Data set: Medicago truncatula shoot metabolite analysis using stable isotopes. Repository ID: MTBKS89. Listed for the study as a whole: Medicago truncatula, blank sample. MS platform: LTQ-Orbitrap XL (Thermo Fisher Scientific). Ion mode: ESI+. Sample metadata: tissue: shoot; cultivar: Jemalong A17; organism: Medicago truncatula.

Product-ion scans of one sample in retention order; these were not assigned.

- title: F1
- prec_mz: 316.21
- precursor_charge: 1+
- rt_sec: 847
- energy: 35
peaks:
- [270.16] 100
- [298.29] 86
- [296.10] 75
- [271.10] 59
- [179.20] 30
- [180.10] 28
- [253.24] 25
- [299.21] 21
- [105.02] 16
- [286.16] 15

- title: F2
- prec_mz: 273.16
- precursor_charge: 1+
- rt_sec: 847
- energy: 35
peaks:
- [105.03] 100
- [254.04] 75
- [255.10] 68
- [185.90] 23
- [256.16] 18
- [227.22] 16
- [236.00] 16
- [86.94] 15
- [186.94] 13
- [196.14] 13

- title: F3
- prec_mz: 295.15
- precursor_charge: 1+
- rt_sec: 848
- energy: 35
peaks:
- [158.03] 100
- [277.21] 32
- [249.31] 14
- [191.17] 11
- [285.96] 10
- [278.35] 8
- [226.80] 7
- [218.47] 6
- [251.29] 6
- [250.31] 5

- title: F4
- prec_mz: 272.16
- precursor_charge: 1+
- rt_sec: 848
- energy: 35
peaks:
- [254.13] 100
- [104.89] 41
- [241.44] 35
- [242.17] 35
- [255.21] 31
- [240.11] 25
- [253.46] 24
- [212.04] 21
- [194.04] 20
- [227.16] 17

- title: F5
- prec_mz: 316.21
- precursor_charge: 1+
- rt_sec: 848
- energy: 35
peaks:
- [270.10] 100
- [298.32] 45
- [180.10] 41
- [271.01] 39
- [296.14] 37
- [179.12] 28
- [104.98] 18
- [253.03] 16
- [306.87] 15
- [248.14] 14

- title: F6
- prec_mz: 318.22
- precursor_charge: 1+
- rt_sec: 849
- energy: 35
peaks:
- [272.25] 100
- [273.09] 99
- [300.07] 61
- [104.90] 57
- [250.26] 51
- [255.02] 45
- [271.65] 25
- [301.17] 19
- [309.46] 18
- [187.06] 18

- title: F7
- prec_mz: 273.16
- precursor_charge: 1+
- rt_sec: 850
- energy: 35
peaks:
- [105.00] 100
- [255.08] 51
- [254.12] 46
- [87.01] 16
- [193.95] 15
- [213.09] 14
- [185.91] 14
- [241.35] 14
- [256.11] 14
- [166.97] 13

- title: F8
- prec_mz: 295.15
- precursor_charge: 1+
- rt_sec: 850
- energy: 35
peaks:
- [158.05] 100
- [277.20] 10
- [248.98] 7
- [286.06] 5
- [191.10] 3
- [276.54] 3
- [265.41] 2
- [253.08] 2

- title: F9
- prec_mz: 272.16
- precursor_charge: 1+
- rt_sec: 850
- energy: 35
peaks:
- [254.05] 100
- [241.46] 36
- [105.03] 31
- [193.95] 25
- [212.03] 24
- [255.11] 22
- [240.24] 19
- [242.27] 18
- [236.11] 17
- [231.10] 13

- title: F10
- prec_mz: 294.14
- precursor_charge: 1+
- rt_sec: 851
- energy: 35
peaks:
- [157.10] 100
- [158.08] 79
- [276.13] 11
- [249.04] 5
- [277.13] 4
- [285.36] 4
- [265.02] 4
- [251.28] 3
- [190.16] 3
- [294.19] 3

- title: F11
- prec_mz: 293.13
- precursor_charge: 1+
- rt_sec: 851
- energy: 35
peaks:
- [157.09] 100
- [156.08] 44
- [158.09] 35
- [275.08] 14
- [191.15] 8
- [276.17] 4
- [264.28] 4
- [243.34] 4
- [247.38] 4
- [250.46] 4

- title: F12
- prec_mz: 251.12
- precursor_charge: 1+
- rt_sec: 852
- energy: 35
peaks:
- [219.56] 100
- [233.14] 57
- [218.19] 53
- [220.25] 42
- [197.69] 40
- [210.25] 40
- [196.19] 36
- [232.10] 34
- [234.21] 33
- [175.19] 30

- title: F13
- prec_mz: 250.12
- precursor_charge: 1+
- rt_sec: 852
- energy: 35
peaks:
- [219.53] 100
- [218.14] 41
- [197.88] 29
- [220.18] 24
- [235.27] 18
- [232.27] 14
- [228.82] 13
- [208.28] 11
- [222.23] 10
- [195.97] 10

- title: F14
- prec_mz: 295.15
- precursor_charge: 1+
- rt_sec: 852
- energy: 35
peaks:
- [158.10] 100
- [277.19] 10
- [157.24] 3
- [278.15] 3
- [265.20] 3
- [276.19] 2
- [249.19] 2
- [266.29] 2

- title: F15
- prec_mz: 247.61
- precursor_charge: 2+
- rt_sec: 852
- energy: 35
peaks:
- [217.39] 100
- [195.45] 27
- [226.32] 7
- [196.19] 6
- [218.13] 5
- [187.37] 4
- [208.81] 3
- [207.99] 3
- [199.33] 2
- [238.43] 2

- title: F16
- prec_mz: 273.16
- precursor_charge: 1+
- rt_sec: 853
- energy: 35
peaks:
- [255.06] 100
- [212.96] 47
- [104.94] 34
- [166.85] 33
- [256.09] 31
- [194.99] 29
- [182.16] 12
- [186.80] 12
- [264.25] 11
- [150.97] 11

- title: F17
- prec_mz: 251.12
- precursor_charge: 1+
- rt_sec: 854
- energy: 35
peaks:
- [219.84] 100
- [233.07] 53
- [197.62] 51
- [218.17] 41
- [210.17] 33
- [234.31] 32
- [219.09] 27
- [209.23] 26
- [232.08] 25
- [223.36] 22

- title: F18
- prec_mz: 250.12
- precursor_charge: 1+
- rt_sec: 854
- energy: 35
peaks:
- [219.80] 100
- [218.03] 38
- [197.71] 37
- [219.04] 26
- [232.05] 22
- [227.16] 14
- [208.12] 12
- [196.17] 12
- [240.54] 12
- [209.24] 12

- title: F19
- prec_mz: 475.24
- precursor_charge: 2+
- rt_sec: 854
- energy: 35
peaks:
- [361.33] 100
- [360.60] 97
- [247.90] 8
- [246.99] 7
- [457.21] 7
- [359.67] 6
- [456.37] 3
- [443.13] 3
- [429.14] 3
- [465.74] 2

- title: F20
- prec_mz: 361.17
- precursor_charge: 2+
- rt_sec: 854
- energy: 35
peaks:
- [246.99] 100
- [247.80] 69
- [217.33] 4

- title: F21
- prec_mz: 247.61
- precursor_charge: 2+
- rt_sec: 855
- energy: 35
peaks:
- [217.38] 100
- [195.77] 20
- [195.04] 9
- [226.42] 5
- [208.38] 4
- [218.13] 4
- [187.34] 3
- [199.38] 2

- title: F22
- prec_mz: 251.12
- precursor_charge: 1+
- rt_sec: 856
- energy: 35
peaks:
- [219.75] 100
- [233.18] 87
- [218.06] 53
- [210.19] 47
- [232.16] 37
- [224.27] 30
- [227.09] 29
- [209.22] 29
- [222.01] 28
- [234.20] 28

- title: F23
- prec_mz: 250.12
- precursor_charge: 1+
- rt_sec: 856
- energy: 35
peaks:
- [219.51] 100
- [227.06] 51
- [197.92] 35
- [232.13] 33
- [220.16] 30
- [218.10] 30
- [208.14] 26
- [235.16] 26
- [208.97] 23
- [240.99] 19

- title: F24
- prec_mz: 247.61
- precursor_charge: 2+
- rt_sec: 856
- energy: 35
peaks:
- [217.37] 100
- [195.42] 30
- [226.30] 6
- [196.23] 6
- [208.46] 5
- [218.12] 3
- [179.96] 2

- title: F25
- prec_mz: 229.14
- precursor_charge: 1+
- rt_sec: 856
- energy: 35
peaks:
- [168.96] 100
- [211.08] 24
- [151.06] 14
- [212.10] 12
- [188.06] 8
- [219.98] 7
- [207.86] 5
- [167.09] 4
- [183.14] 4
- [199.94] 4

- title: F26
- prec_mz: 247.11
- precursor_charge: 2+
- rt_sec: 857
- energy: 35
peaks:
- [216.93] 100
- [194.99] 26
- [217.65] 13
- [195.72] 12
- [225.95] 6
- [207.45] 4
- [229.06] 3
- [208.21] 3
- [164.85] 3
- [237.57] 2

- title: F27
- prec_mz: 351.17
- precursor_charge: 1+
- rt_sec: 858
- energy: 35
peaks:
- [186.20] 100
- [185.16] 74
- [187.19] 34
- [184.17] 21
- [329.16] 5
- [311.20] 4

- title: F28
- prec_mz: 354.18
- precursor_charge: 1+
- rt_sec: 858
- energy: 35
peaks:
- [186.18] 100
- [187.17] 49
- [185.16] 11

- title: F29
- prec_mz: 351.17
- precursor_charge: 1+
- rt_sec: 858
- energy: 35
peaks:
- [184.16] 100
- [185.15] 88
- [183.13] 47
- [186.20] 30
- [333.13] 5
- [182.14] 4
- [187.26] 3

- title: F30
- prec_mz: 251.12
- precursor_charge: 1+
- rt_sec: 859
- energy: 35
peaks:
- [233.10] 100
- [223.14] 36
- [227.73] 28
- [117.03] 28
- [209.20] 24
- [236.30] 23
- [234.21] 23
- [242.37] 22
- [241.67] 21
- [204.39] 20

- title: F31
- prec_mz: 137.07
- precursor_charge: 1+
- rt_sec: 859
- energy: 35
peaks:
- [90.04] 100
- [91.13] 7
- [119.98] 5
- [95.01] 4
- [118.94] 4
- [81.02] 2

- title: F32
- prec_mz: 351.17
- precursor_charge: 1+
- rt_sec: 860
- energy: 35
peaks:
- [186.12] 100
- [185.10] 77
- [187.12] 36
- [184.17] 22
- [311.18] 4
- [329.15] 4
- [308.23] 2

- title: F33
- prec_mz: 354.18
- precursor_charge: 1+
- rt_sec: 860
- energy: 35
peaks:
- [186.18] 100
- [187.14] 55
- [185.13] 7
- [330.11] 3
- [308.19] 3
- [336.27] 2
- [312.31] 2

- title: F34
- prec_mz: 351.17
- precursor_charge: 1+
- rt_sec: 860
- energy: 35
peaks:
- [184.15] 100
- [185.10] 91
- [183.17] 50
- [186.14] 32
- [333.10] 7
- [334.12] 5
- [187.23] 3
- [182.13] 2

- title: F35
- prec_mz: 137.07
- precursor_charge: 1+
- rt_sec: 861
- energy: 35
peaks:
- [90.00] 100
- [91.01] 6
- [119.97] 5
- [95.06] 4
- [118.98] 3
- [81.04] 3

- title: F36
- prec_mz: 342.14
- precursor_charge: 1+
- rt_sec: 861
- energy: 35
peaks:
- [180.17] 100
- [324.22] 3
- [296.02] 3
- [325.25] 2

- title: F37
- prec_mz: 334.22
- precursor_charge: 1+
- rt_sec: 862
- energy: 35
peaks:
- [121.06] 100
- [288.17] 18
- [316.13] 14
- [289.10] 13
- [315.20] 13
- [317.14] 12
- [102.93] 8
- [287.11] 7
- [122.10] 6
- [318.22] 6

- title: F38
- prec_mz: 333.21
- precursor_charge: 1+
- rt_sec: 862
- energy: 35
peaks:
- [121.10] 100
- [315.29] 17
- [287.41] 16
- [288.25] 14
- [316.33] 10
- [103.12] 8
- [289.06] 6
- [323.73] 6
- [199.09] 5
- [120.18] 5

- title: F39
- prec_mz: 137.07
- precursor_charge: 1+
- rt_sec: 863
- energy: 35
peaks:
- [90.00] 100
- [91.06] 7
- [120.09] 5
- [95.05] 4
- [119.01] 4
- [81.04] 3

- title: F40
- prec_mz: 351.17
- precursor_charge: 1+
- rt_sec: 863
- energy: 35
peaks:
- [186.18] 100
- [185.16] 88
- [329.02] 49
- [311.24] 41
- [187.26] 26
- [330.06] 21
- [335.16] 21
- [312.22] 12
- [336.11] 7
- [308.15] 7

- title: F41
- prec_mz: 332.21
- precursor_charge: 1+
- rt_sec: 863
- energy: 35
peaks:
- [121.03] 100
- [314.08] 22
- [286.22] 12
- [287.14] 10
- [315.29] 10
- [288.27] 9
- [323.45] 7
- [103.14] 7
- [224.30] 7
- [269.19] 5

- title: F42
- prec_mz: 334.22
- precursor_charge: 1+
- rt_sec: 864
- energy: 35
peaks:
- [121.06] 100
- [288.29] 12
- [315.22] 11
- [289.07] 9
- [316.27] 9
- [287.18] 7
- [317.30] 6
- [103.04] 6
- [122.18] 5
- [290.15] 5

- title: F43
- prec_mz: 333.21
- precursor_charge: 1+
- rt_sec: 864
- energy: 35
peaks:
- [121.11] 100
- [315.28] 11
- [287.38] 9
- [288.17] 8
- [103.05] 8
- [314.59] 4
- [199.04] 4
- [324.49] 4
- [316.09] 3
- [289.26] 3

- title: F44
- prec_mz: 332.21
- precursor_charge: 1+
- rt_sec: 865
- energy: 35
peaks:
- [121.01] 100
- [314.28] 21
- [322.95] 13
- [287.20] 10
- [286.34] 9
- [315.24] 8
- [288.31] 7
- [103.10] 6
- [268.96] 5
- [313.66] 5

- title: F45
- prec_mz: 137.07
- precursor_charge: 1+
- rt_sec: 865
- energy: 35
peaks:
- [89.98] 100
- [91.09] 6
- [120.04] 5
- [95.05] 5
- [119.18] 4
- [81.04] 3

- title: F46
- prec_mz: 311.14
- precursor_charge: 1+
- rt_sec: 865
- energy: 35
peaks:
- [144.06] 100
- [143.09] 94
- [293.20] 76
- [257.22] 46
- [265.15] 36
- [145.19] 33
- [275.18] 15
- [292.46] 11
- [294.21] 9
- [126.06] 9

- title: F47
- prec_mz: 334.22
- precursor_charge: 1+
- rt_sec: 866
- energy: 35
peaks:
- [121.03] 100
- [315.10] 15
- [289.14] 12
- [316.13] 11
- [288.04] 11
- [122.12] 9
- [317.21] 8
- [103.17] 6
- [272.34] 6
- [271.15] 5

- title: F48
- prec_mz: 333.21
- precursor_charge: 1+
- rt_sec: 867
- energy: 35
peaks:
- [121.02] 100
- [315.26] 15
- [287.18] 10
- [288.06] 10
- [103.08] 7
- [316.23] 5
- [324.27] 5
- [199.19] 4
- [210.07] 4
- [314.45] 3

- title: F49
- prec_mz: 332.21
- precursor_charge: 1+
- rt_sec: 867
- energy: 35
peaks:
- [121.04] 100
- [314.11] 38
- [287.10] 15
- [323.09] 11
- [224.22] 10
- [269.32] 10
- [286.20] 8
- [315.13] 8
- [296.20] 7
- [287.98] 7

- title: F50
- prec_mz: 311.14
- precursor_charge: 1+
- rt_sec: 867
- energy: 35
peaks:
- [293.21] 100
- [143.09] 96
- [144.09] 89
- [257.20] 50
- [265.08] 40
- [145.13] 27
- [292.47] 14
- [169.09] 13
- [275.28] 12
- [302.10] 10

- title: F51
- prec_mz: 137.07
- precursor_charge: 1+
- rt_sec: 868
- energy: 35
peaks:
- [89.99] 100
- [91.00] 6
- [120.02] 5
- [95.01] 4
- [118.97] 3
- [81.09] 3

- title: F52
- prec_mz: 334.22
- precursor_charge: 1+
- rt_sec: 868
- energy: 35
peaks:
- [121.01] 100
- [316.12] 32
- [315.07] 29
- [288.26] 20
- [317.18] 19
- [323.87] 13
- [289.27] 13
- [324.96] 10
- [290.23] 10
- [298.14] 7

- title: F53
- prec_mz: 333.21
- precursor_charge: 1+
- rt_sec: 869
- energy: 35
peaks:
- [121.12] 100
- [315.08] 52
- [324.06] 19
- [287.16] 14
- [316.21] 14
- [288.21] 14
- [199.17] 14
- [210.17] 10
- [297.20] 7
- [103.05] 7

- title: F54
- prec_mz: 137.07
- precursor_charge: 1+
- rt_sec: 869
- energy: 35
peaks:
- [90.03] 100
- [91.01] 6
- [120.07] 5
- [118.92] 4
- [95.00] 4
- [81.07] 3
- [125.08] 2
- [109.06] 2

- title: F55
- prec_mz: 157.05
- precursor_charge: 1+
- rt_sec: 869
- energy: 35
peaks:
- [140.08] 100
- [139.12] 34
- [136.25] 9
- [113.11] 8
- [116.05] 8
- [145.22] 7
- [111.01] 7
- [133.38] 6
- [94.97] 6
- [129.18] 5

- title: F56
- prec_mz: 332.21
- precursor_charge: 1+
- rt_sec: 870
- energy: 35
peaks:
- [314.03] 100
- [121.09] 62
- [287.18] 28
- [322.84] 27
- [315.11] 26
- [209.12] 21
- [286.20] 21
- [288.18] 20
- [323.70] 19
- [303.08] 14

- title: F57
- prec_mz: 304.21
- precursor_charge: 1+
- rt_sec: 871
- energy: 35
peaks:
- [259.04] 100
- [258.13] 92
- [287.13] 77
- [286.16] 58
- [285.29] 55
- [257.24] 54
- [121.11] 31
- [283.13] 28
- [294.02] 26
- [288.18] 26

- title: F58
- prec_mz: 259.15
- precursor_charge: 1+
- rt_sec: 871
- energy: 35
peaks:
- [241.10] 100
- [90.94] 72
- [214.07] 40
- [242.11] 34
- [250.02] 30
- [231.11] 24
- [218.07] 22
- [213.09] 19
- [122.91] 18
- [228.11] 17

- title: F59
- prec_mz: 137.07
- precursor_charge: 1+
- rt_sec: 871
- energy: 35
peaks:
- [90.06] 100
- [91.04] 7
- [120.10] 5
- [95.09] 4
- [118.92] 4
- [81.10] 4
- [116.26] 2
- [109.04] 2

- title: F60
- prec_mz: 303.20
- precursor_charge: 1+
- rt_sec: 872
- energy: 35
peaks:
- [285.18] 100
- [258.09] 82
- [294.00] 62
- [257.27] 62
- [283.15] 45
- [286.25] 30
- [261.60] 20
- [275.11] 20
- [259.14] 14
- [274.09] 13
